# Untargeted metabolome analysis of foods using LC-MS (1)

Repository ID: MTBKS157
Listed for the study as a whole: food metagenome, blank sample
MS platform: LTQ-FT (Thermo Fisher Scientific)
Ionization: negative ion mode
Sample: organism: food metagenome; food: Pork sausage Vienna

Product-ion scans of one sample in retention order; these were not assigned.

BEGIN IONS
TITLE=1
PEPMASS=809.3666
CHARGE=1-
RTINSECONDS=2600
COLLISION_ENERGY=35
536.440 2
566.260 7
633.343 2
646.367 3
648.276 5
649.396 2
660.313 2
663.438 6
664.441 3
678.949 2
749.584 8
750.523 3
761.369 4
762.325 4
779.405 100
780.492 44
791.370 30
792.479 14
END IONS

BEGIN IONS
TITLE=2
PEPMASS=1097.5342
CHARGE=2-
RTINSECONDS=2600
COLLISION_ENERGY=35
852.829 3
996.461 3
1003.641 6
1018.449 10
1027.459 7
1036.571 3
1057.534 5
1064.543 3
1066.523 10
1070.423 9
1073.758 5
1075.478 4
1079.501 100
1081.752 10
1111.276 6
1975.316 11
1977.826 6
1996.118 22
END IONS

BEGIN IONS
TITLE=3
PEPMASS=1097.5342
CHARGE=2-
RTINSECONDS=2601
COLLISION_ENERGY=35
591.237 2
997.127 2
1003.500 2
1018.797 8
1027.794 5
1037.036 4
1048.719 1
1049.448 2
1057.764 8
1064.589 5
1066.528 4
1067.241 4
1070.654 5
1073.812 2
1075.521 2
1079.724 100
1111.528 2
1988.832 67
END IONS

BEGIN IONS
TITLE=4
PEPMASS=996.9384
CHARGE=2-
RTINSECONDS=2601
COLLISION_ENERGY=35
815.658 11
857.667 11
866.810 10
871.455 8
900.411 9
907.392 5
913.464 6
922.216 11
929.025 6
931.084 20
937.649 17
938.428 8
957.412 8
966.146 34
970.840 12
975.054 12
979.460 100
980.499 25
END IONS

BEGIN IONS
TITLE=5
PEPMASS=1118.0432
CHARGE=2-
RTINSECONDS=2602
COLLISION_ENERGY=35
829.345 6
943.417 2
1004.562 4
1051.820 2
1069.064 2
1078.054 5
1078.669 6
1082.824 2
1085.568 5
1087.068 3
1087.816 2
1091.578 18
1094.097 5
1100.240 100
1101.052 4
1102.985 4
1209.422 2
1989.973 4
END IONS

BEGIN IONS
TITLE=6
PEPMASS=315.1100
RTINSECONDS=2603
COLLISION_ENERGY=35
101.002 1
137.922 35
153.028 100
163.109 2
217.199 1
251.015 2
269.049 1
270.264 1
271.110 2
284.916 2
297.204 10
298.330 1
END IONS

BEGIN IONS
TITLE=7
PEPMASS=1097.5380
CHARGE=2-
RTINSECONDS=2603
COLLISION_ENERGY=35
925.566 2
996.420 3
997.115 2
1018.563 5
1027.503 6
1028.309 4
1033.850 2
1036.832 4
1044.969 2
1057.954 5
1066.575 3
1067.235 2
1073.371 5
1074.034 3
1075.500 11
1079.771 100
1082.497 2
1083.232 5
END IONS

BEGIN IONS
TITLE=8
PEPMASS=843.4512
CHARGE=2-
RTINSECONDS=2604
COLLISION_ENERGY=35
583.101 3
615.375 17
615.976 7
639.723 2
668.207 4
729.693 18
758.018 7
785.983 9
786.612 7
794.948 5
799.618 12
810.257 2
812.813 4
821.511 12
826.234 100
834.443 6
1121.670 3
1532.851 3
END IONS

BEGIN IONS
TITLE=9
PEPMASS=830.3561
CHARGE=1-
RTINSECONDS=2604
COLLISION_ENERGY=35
521.256 12
538.310 4
575.646 4
600.283 23
607.173 7
618.420 49
697.452 19
715.439 21
786.265 12
793.281 8
794.307 6
795.598 9
806.475 8
808.263 15
811.658 14
812.446 100
813.580 8
815.658 7
END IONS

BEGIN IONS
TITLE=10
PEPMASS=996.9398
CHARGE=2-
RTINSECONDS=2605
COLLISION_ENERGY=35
830.586 11
855.246 21
857.643 13
922.087 26
929.020 14
930.806 13
931.742 39
938.249 29
957.601 22
966.208 34
966.870 14
971.818 42
975.308 54
979.336 100
979.985 66
980.648 21
1394.991 13
1474.606 16
END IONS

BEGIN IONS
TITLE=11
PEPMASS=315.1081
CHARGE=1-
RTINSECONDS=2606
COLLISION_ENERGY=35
137.932 32
151.004 1
152.936 100
195.115 2
271.012 3
278.821 1
297.047 7
297.725 1
END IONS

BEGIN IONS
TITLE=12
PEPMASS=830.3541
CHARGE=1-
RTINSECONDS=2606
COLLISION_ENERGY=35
325.234 7
521.315 19
545.908 8
600.393 21
618.365 62
697.246 30
715.591 35
725.674 9
759.700 16
767.089 7
786.346 11
794.162 8
795.441 6
806.797 9
808.356 5
811.695 16
812.466 100
813.570 13
END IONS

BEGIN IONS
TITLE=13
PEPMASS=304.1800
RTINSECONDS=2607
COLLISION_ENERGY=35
107.057 8
166.051 17
174.917 13
192.068 42
200.029 12
208.970 100
226.175 10
227.982 10
259.099 15
260.190 27
261.019 23
268.043 22
272.273 18
274.015 13
286.074 90
287.044 21
289.198 17
290.281 9
END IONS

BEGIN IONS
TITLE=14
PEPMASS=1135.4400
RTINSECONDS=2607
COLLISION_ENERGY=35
622.207 3
672.188 4
716.458 8
734.176 6
814.253 9
841.404 3
960.384 4
1046.417 4
1055.125 8
1058.546 4
1073.400 5
1099.442 34
1102.216 8
1103.755 5
1110.878 3
1113.878 7
1116.970 62
1117.587 100
END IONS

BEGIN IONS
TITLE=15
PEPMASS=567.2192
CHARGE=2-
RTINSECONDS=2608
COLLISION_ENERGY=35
440.615 3
470.775 7
480.098 9
489.312 7
519.502 11
521.280 4
527.441 20
528.521 8
532.284 9
536.560 27
541.474 21
543.475 4
549.442 91
550.221 5
558.266 100
558.880 17
734.417 8
977.522 4
END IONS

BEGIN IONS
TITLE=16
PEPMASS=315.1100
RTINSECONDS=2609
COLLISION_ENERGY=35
137.973 29
153.032 100
193.014 1
269.023 1
270.997 2
297.175 11
END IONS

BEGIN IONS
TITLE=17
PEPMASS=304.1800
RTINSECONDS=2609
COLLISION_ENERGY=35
144.101 9
159.062 7
175.054 7
192.172 16
208.958 37
244.211 9
258.063 16
259.158 9
260.048 29
267.938 28
270.168 12
274.335 9
275.023 9
276.800 7
285.041 7
286.186 100
287.265 5
289.122 9
END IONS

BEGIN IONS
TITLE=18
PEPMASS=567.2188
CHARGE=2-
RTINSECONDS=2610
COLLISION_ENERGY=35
440.827 3
479.829 15
488.797 11
497.505 5
507.280 4
514.269 3
519.480 8
527.255 20
527.933 7
536.344 40
540.474 5
541.355 20
541.997 8
545.339 7
549.433 100
550.427 9
558.351 99
734.532 3
END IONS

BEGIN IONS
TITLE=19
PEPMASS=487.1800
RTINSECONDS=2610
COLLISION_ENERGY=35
162.954 8
164.052 44
179.015 100
223.141 3
284.248 3
307.105 12
328.211 3
370.995 3
375.263 5
390.723 5
393.287 3
399.108 3
413.100 6
425.487 3
427.512 3
441.327 3
450.989 7
469.081 15
END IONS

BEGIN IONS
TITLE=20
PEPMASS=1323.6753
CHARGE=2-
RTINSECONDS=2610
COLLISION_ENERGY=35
1210.898 15
1240.757 13
1241.578 8
1243.396 5
1257.108 7
1264.832 10
1268.815 6
1282.172 14
1283.942 17
1290.657 48
1291.375 19
1292.866 34
1296.360 28
1297.294 26
1299.764 46
1305.599 100
1306.219 89
1953.062 9
END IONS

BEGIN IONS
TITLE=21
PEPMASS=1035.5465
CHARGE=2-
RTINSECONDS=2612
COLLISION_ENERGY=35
865.537 3
880.272 44
889.272 7
893.272 4
902.378 24
911.168 43
973.520 6
974.145 3
982.500 4
983.235 2
995.547 7
1004.792 100
1011.488 3
1013.453 8
1014.103 11
1017.408 14
1026.760 2
1334.690 12
END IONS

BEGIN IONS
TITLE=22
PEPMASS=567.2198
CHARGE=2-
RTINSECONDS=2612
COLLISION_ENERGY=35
470.993 3
475.313 4
479.649 4
488.963 7
519.203 10
519.916 6
527.313 24
528.373 4
529.297 5
532.416 14
536.435 37
541.572 29
545.673 24
549.427 100
550.684 7
558.267 90
558.886 28
734.499 10
END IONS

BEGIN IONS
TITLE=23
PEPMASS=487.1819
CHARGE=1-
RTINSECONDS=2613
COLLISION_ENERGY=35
162.874 1
164.111 17
179.081 100
241.296 2
307.075 4
311.964 2
427.383 5
428.386 2
429.200 1
441.198 7
442.142 1
443.318 2
444.073 6
450.735 4
457.060 2
469.064 14
471.728 2
END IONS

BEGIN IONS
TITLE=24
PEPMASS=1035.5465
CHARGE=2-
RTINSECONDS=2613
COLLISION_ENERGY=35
568.806 2
813.085 2
864.809 3
880.078 20
888.965 21
893.170 5
902.175 17
911.066 32
973.458 4
977.669 3
982.730 6
995.508 20
1004.483 100
1011.713 3
1013.643 10
1017.458 26
1334.797 17
1974.832 4
END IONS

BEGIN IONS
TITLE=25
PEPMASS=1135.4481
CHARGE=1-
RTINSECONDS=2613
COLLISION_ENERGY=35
716.130 6
734.298 7
944.405 6
960.518 6
1009.146 12
1052.301 17
1055.251 5
1061.401 23
1070.105 8
1081.476 6
1093.568 7
1099.446 63
1104.740 9
1110.823 12
1112.836 9
1116.888 44
1117.512 100
1119.905 6
END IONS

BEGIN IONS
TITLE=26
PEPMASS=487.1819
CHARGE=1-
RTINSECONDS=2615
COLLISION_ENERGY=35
162.925 5
164.086 57
179.139 100
205.231 3
292.993 2
306.999 12
338.167 2
381.288 2
433.109 3
441.343 3
449.180 4
450.164 2
451.248 4
458.790 2
464.682 2
465.665 5
469.003 14
472.173 3
END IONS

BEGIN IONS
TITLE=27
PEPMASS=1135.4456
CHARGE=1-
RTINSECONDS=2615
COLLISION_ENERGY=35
716.302 6
1009.096 9
1009.822 4
1043.109 4
1060.661 4
1061.482 6
1066.412 3
1070.039 4
1070.990 4
1081.411 3
1083.332 8
1087.221 4
1098.717 3
1099.456 32
1105.197 4
1116.686 12
1117.409 100
1119.974 3
END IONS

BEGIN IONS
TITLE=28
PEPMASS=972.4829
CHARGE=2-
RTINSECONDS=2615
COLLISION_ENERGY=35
824.067 2
882.555 2
906.016 3
912.596 2
917.610 2
924.268 3
925.952 3
930.548 2
932.336 5
933.170 5
937.076 2
939.482 4
941.614 5
945.751 18
948.409 5
949.173 2
950.437 4
954.639 100
END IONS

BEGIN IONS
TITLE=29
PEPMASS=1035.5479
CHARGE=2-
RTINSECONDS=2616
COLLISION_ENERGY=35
871.079 5
880.307 64
889.249 12
893.369 5
902.196 39
911.260 100
973.780 13
983.242 12
995.407 5
996.094 4
1004.502 92
1005.104 86
1011.508 8
1013.735 25
1017.575 18
1018.178 15
1334.779 14
1335.882 7
END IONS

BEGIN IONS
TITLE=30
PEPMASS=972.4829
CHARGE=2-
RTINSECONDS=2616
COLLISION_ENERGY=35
538.346 1
882.659 1
908.947 1
912.587 1
923.959 2
930.727 3
932.763 5
937.296 1
939.744 5
941.873 5
945.804 14
946.565 4
948.399 4
949.055 1
950.675 2
954.888 100
956.050 1
END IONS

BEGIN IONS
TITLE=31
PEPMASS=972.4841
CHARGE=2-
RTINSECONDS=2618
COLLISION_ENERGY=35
458.394 1
538.326 1
912.432 1
915.151 2
923.815 2
924.625 1
931.058 3
932.724 5
937.128 2
939.645 3
940.467 1
941.761 9
942.638 2
945.992 15
948.576 4
950.638 3
954.720 100
955.467 7
END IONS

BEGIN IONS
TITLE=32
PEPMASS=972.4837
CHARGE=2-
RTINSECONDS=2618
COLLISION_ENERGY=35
458.272 2
538.411 4
904.448 4
906.162 2
923.652 2
932.482 6
933.267 2
936.866 4
939.646 5
941.446 6
942.366 4
945.733 29
948.513 2
950.576 3
954.452 100
955.149 24
955.960 2
1486.751 2
END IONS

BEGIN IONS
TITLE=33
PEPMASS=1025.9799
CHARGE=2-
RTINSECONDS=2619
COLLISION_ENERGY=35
787.829 4
891.739 11
900.413 26
901.142 32
923.314 10
943.869 18
944.740 9
993.432 4
996.019 12
997.056 4
999.108 6
1002.364 20
1003.096 4
1008.316 100
1009.162 12
1011.204 15
1017.177 14
1961.022 74
END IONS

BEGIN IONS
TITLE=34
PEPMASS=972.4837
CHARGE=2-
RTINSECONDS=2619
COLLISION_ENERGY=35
538.254 2
912.326 2
923.913 3
930.639 2
931.679 3
933.126 7
937.152 2
939.988 2
941.728 4
942.438 5
945.847 13
946.522 15
948.560 3
949.514 2
950.488 4
951.565 2
954.832 100
955.584 45
END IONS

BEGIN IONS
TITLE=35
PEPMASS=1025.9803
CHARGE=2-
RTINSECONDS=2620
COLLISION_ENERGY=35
891.556 13
900.652 85
927.580 6
928.895 6
935.341 6
944.021 48
953.040 11
979.012 11
996.388 11
999.643 9
1002.037 26
1003.461 10
1005.152 8
1007.919 100
1008.573 58
1009.250 6
1010.838 25
1986.028 35
END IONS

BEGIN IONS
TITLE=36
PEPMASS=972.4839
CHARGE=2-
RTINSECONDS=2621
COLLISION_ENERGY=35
538.260 3
912.369 4
914.547 3
921.935 2
930.964 2
932.819 9
936.937 3
939.725 7
941.646 13
942.644 2
943.684 2
945.835 27
946.552 11
948.643 9
950.824 7
954.519 81
955.119 100
1040.490 2
END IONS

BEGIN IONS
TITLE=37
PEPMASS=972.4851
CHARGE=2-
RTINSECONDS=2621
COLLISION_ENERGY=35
458.369 2
906.147 1
915.057 3
928.475 2
930.489 3
932.631 5
936.530 2
937.150 1
939.522 2
941.516 8
945.805 22
948.470 7
949.158 2
950.476 3
951.132 1
954.612 100
955.619 4
1913.145 1
END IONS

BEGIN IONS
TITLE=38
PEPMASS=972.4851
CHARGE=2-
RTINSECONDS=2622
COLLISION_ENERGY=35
538.299 2
923.691 3
930.796 3
931.466 2
932.873 7
937.356 2
940.068 3
940.892 2
941.788 9
942.639 3
945.945 13
946.775 11
948.414 4
949.291 5
951.296 2
954.454 27
955.157 100
956.205 6
END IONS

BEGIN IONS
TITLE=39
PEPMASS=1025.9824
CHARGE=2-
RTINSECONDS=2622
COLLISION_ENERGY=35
900.653 28
917.184 4
923.114 8
931.866 7
943.699 23
948.623 7
964.555 4
978.128 4
981.604 4
993.108 10
996.031 10
999.152 7
1002.102 15
1008.140 100
1008.963 5
1011.333 4
1801.847 4
1972.471 5
END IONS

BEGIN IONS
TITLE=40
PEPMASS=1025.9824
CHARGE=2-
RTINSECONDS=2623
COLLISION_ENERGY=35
731.914 5
843.018 6
900.639 44
910.176 3
923.057 5
935.006 7
944.033 17
944.714 5
953.122 3
973.566 4
987.421 7
999.258 8
1002.305 8
1004.953 4
1008.247 100
1009.083 12
1011.418 22
1016.883 6
END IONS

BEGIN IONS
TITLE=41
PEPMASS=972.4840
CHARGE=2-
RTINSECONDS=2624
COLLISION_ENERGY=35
882.806 3
913.667 3
918.181 3
924.253 3
930.941 3
931.693 4
932.659 3
933.353 6
937.622 3
940.358 7
941.917 13
942.596 5
946.384 32
947.233 5
949.239 9
951.223 3
954.927 100
955.569 86
END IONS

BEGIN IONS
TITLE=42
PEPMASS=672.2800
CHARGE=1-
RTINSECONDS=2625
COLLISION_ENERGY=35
208.076 9
330.290 19
342.148 6
419.368 9
463.213 16
473.301 5
491.361 21
517.143 8
535.297 23
557.806 5
559.633 8
609.646 5
628.409 100
634.335 6
654.381 19
655.007 6
656.535 9
662.462 8
END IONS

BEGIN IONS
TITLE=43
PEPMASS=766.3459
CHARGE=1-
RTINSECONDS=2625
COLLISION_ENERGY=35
478.351 1
528.303 3
540.175 1
558.424 11
722.294 1
748.347 100
757.726 1
END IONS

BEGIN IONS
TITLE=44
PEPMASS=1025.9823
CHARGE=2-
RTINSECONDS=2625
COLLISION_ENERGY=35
787.729 7
892.089 10
900.708 53
943.943 22
944.693 14
953.593 10
987.973 13
990.727 8
996.061 15
1002.188 27
1004.534 7
1008.122 100
1008.768 37
1011.475 22
1016.826 15
1088.427 16
1316.312 7
1991.482 8
END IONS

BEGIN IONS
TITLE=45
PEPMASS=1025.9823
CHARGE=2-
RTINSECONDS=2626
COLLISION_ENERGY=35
427.474 9
900.498 24
911.223 4
923.335 10
927.912 10
959.173 11
962.572 6
994.065 5
999.469 10
1002.165 22
1002.808 8
1008.072 100
1010.743 10
1417.712 5
1741.509 5
1801.329 8
1966.457 4
1992.092 4
END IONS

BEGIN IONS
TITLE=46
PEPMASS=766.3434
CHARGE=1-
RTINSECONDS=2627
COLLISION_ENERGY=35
478.372 1
540.376 4
558.361 8
730.398 1
748.264 100
757.348 1
END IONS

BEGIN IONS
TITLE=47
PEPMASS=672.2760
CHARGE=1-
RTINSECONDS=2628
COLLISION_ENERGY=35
289.268 5
330.271 64
342.220 12
419.438 13
446.422 14
455.336 6
463.262 28
473.216 29
491.256 25
517.391 24
535.244 32
554.312 6
610.006 10
610.753 5
624.207 5
628.370 100
654.280 38
657.071 13
END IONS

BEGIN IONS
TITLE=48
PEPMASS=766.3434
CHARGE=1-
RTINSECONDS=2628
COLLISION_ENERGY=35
447.444 2
528.264 1
540.993 2
558.359 10
559.339 8
605.585 1
631.175 1
665.199 1
698.036 1
705.412 2
717.372 2
722.271 2
728.789 2
737.554 5
748.336 60
749.342 100
750.154 2
753.016 1
END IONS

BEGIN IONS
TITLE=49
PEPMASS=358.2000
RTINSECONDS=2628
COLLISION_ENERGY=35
152.122 1
221.145 1
223.118 3
241.238 4
298.255 2
314.133 1
320.057 1
321.160 1
322.056 6
328.204 100
340.152 28
END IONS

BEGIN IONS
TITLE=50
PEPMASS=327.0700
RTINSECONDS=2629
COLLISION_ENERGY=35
128.933 100
134.919 5
139.873 3
158.873 3
165.039 2
197.027 33
199.142 4
254.210 4
254.946 3
258.965 4
267.102 8
269.193 3
281.110 4
283.035 13
291.064 11
297.108 6
309.053 56
311.195 3
END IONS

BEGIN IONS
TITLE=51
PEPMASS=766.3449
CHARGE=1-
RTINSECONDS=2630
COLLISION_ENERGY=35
478.546 5
528.424 2
540.385 1
558.399 6
718.450 1
747.807 7
748.418 100
757.077 1
END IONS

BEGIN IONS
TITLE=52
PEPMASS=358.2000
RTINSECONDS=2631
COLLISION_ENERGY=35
116.001 2
170.021 1
182.099 7
223.168 2
241.005 2
283.962 1
298.197 3
314.184 2
322.082 4
323.108 1
328.265 100
340.272 29
END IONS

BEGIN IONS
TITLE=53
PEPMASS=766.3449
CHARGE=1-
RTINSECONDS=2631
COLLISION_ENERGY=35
479.428 4
517.286 1
528.391 2
529.466 3
541.219 3
558.249 6
559.285 10
614.835 2
637.438 3
693.119 1
708.572 2
721.121 4
721.835 1
723.503 1
731.188 1
748.238 59
749.355 100
757.850 4
END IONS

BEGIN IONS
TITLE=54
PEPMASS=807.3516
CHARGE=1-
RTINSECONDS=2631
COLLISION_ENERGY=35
336.250 2
495.276 3
513.454 2
548.105 6
658.617 2
670.409 2
676.404 5
688.200 2
697.272 2
714.330 3
723.118 4
759.422 14
762.128 2
771.454 3
777.411 18
784.909 3
789.386 100
797.692 3
END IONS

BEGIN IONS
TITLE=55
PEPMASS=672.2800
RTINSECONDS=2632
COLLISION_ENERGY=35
208.190 11
330.317 29
419.320 15
427.459 4
463.284 4
473.259 6
491.330 13
499.331 4
517.208 6
523.878 4
535.370 19
625.838 10
628.454 100
633.373 8
635.363 8
654.530 23
656.540 8
662.968 12
END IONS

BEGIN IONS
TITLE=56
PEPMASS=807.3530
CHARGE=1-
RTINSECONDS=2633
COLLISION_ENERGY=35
338.146 2
390.280 4
420.150 5
548.236 2
676.319 5
719.187 1
759.462 8
761.054 3
762.406 1
770.876 3
771.541 10
777.472 18
784.660 3
789.427 100
798.510 2
END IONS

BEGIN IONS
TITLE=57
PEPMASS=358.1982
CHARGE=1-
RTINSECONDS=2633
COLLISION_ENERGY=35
116.025 1
151.956 1
181.993 4
223.028 2
229.103 1
241.110 2
298.299 2
313.128 1
314.241 1
322.040 6
328.298 100
340.285 31
341.003 1
END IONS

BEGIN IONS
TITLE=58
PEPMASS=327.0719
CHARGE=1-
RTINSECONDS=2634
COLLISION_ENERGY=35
100.985 4
128.972 100
147.089 3
165.165 1
182.979 3
197.092 51
223.073 2
238.245 3
252.954 1
264.199 2
280.869 4
282.701 7
284.280 1
289.096 1
291.129 6
309.239 42
309.893 1
313.105 1
END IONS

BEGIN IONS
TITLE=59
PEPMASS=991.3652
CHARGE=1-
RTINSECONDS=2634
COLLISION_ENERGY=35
625.347 19
627.722 19
684.451 72
784.497 21
837.330 41
841.866 84
859.807 25
861.525 20
870.993 54
930.252 28
932.660 55
940.205 44
954.988 23
968.728 46
969.436 100
972.515 26
973.327 70
974.042 51
END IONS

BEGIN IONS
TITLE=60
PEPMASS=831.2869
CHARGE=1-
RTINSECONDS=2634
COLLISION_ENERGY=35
306.181 100
327.106 14
380.319 11
401.366 14
503.559 11
524.128 22
606.749 14
675.656 19
744.461 12
769.236 32
782.378 33
785.120 18
801.411 24
803.233 15
808.871 22
812.727 47
813.703 29
821.616 21
END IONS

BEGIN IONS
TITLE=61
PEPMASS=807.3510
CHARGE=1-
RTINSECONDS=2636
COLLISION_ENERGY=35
646.364 1
676.363 3
741.587 2
747.188 1
759.346 10
761.126 1
763.214 1
771.337 5
777.407 13
785.016 2
789.421 100
791.691 1
797.862 2
END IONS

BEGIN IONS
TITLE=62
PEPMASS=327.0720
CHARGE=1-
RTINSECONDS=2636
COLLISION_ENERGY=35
128.974 100
149.907 2
162.031 1
162.904 1
165.065 1
197.086 76
217.053 2
241.068 2
253.149 2
265.079 3
269.040 2
281.161 5
283.222 17
291.095 6
292.040 1
299.143 2
309.147 18
310.333 1
END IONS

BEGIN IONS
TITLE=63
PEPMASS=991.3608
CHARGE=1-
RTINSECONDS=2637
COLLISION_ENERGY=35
523.432 32
640.453 29
684.500 30
785.529 54
790.444 32
795.689 30
826.699 36
831.052 39
867.026 55
900.354 38
911.705 51
933.542 67
942.767 44
946.455 63
959.596 46
960.455 42
968.842 100
972.910 79
END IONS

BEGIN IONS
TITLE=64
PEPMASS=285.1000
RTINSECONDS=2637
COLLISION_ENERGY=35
122.975 100
165.100 2
196.975 2
201.144 1
229.124 1
241.257 5
242.036 3
249.135 5
257.132 1
267.130 38
268.002 1
END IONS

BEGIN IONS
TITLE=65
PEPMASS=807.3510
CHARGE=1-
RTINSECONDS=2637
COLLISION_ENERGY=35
390.157 2
420.166 3
426.113 2
548.189 3
646.368 4
676.431 3
677.485 3
744.585 2
759.410 15
760.433 10
771.541 11
772.225 2
777.384 18
778.516 18
786.076 4
789.392 100
790.397 80
791.119 3
END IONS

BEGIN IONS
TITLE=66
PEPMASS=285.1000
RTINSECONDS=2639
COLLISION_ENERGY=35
122.923 100
161.135 1
185.211 2
195.115 1
223.015 2
226.818 2
239.063 1
241.073 2
242.009 4
249.047 2
257.028 1
267.154 30
269.982 1
END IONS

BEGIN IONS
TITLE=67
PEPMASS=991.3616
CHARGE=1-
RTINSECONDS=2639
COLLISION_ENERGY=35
435.120 51
523.710 18
683.210 27
686.144 39
734.355 58
836.134 20
890.819 19
901.058 32
908.931 29
917.387 36
933.962 39
949.609 39
951.520 37
955.076 43
958.480 29
969.594 26
973.059 100
975.766 60
END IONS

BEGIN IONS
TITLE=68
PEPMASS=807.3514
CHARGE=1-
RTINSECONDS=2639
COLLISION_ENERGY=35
262.182 2
420.307 4
450.129 3
627.469 3
676.440 8
677.718 2
730.605 2
736.324 1
759.620 9
760.602 7
761.744 3
771.454 7
772.358 1
777.476 14
778.425 11
789.394 100
790.452 65
END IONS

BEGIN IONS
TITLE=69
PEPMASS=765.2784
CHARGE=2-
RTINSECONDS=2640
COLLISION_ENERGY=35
407.221 3
536.237 2
552.053 1
675.203 2
718.789 3
720.874 3
734.039 1
743.143 3
746.778 3
747.581 100
748.559 2
749.922 2
756.443 56
1057.433 2
1076.518 2
1093.465 2
1105.265 5
1106.395 4
END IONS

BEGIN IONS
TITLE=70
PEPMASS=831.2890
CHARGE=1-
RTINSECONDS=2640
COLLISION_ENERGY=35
254.176 28
306.136 70
401.421 32
414.413 27
533.114 27
559.124 20
675.360 31
677.738 21
698.010 26
702.252 45
758.641 85
784.833 64
787.561 45
795.888 46
809.107 31
812.500 71
813.326 100
821.306 42
END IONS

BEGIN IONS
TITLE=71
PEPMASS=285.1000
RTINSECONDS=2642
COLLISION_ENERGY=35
122.919 100
223.036 1
241.179 2
267.114 18
268.147 1
END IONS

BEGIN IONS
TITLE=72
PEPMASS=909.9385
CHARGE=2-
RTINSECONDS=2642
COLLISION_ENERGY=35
810.440 7
811.166 3
817.465 2
832.631 24
837.440 3
848.958 2
859.572 3
862.267 2
869.961 4
871.164 3
879.263 100
884.299 16
886.216 12
887.903 10
888.569 8
892.160 23
893.167 5
901.129 7
END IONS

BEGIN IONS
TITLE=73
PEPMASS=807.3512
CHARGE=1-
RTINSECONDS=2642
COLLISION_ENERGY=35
432.214 3
440.836 3
495.347 3
518.121 2
658.409 2
676.634 4
746.386 5
759.440 7
760.412 9
762.197 3
771.609 8
772.514 8
777.437 21
778.543 15
784.186 3
789.405 100
790.336 88
790.937 5
END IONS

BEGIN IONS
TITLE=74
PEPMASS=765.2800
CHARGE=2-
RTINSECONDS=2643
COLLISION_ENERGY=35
407.217 4
408.121 2
437.348 3
525.324 2
552.880 4
653.216 3
674.810 2
742.640 4
747.588 100
749.250 3
749.985 4
756.396 49
757.193 3
1057.220 3
1075.386 4
1087.443 5
1105.436 4
1106.515 3
END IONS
